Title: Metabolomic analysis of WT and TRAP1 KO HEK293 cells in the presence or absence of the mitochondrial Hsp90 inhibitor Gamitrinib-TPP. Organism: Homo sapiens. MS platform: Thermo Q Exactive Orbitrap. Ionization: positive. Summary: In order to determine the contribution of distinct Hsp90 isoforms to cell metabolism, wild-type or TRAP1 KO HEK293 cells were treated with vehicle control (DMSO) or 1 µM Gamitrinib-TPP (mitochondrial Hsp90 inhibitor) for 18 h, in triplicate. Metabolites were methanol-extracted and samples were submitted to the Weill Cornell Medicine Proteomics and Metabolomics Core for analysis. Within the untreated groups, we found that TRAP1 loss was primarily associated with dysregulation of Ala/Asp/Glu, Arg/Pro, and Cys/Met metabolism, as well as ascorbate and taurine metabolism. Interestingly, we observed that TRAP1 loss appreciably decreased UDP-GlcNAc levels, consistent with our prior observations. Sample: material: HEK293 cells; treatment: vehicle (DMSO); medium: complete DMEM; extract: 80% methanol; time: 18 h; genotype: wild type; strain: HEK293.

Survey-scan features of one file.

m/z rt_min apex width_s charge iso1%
345.075 10.93 2.5e5 7 - -
80.948 10.93 2.4e5 13 - -
87.055 10.93 1.8e5 11 - -
157.074 10.93 1.8e5 24 - -
87.044 10.93 1.6e5 8 - -
103.087 10.93 1.6e5 33 - -
171.017 10.93 1.6e5 7 - -
101.060 10.93 1.5e5 13 - -
192.998 10.93 1.2e5 7 - -
102.091 10.93 1.0e5 44 - -
214.021 10.93 9.2e4 8 - -
96.922 10.93 9.2e4 8 - -
854.148 10.93 9.1e4 8 - -
126.091 10.93 8.6e4 10 - -
157.061 10.93 8.4e4 8 - -
203.114 10.93 8.2e4 6 - -
876.128 10.93 7.8e4 7 - -
250.996 10.93 7.2e4 7 - -
142.123 10.93 7.2e4 28 - -
145.097 10.93 7.1e4 6 - -
187.071 10.93 6.7e4 6 - -
306.958 10.93 6.6e4 4 - -
89.071 10.93 6.1e4 7 - -
250.051 10.95 1.6e5 17 - -
82.945 10.95 8.6e4 10 - -
151.096 10.95 8.3e4 37 - -
233.066 10.95 6.2e4 7 - -
137.071 10.95 5.5e4 26 - -
134.058 10.95 4.9e4 11 - -
121.974 10.95 4.8e4 9 - -
146.092 10.95 4.7e4 28 - -
375.151 10.95 4.6e4 4 - -
106.086 10.95 4.3e4 31 - -
306.062 10.97 1.5e5 15 - -
188.176 10.97 8.1e4 4 - -
332.561 10.97 7.7e4 12 - -
138.091 10.97 6.5e4 41 - -
413.102 10.97 6.1e4 11 - -
391.193 10.97 5.7e4 16 - -
499.162 10.97 4.7e4 9 - -
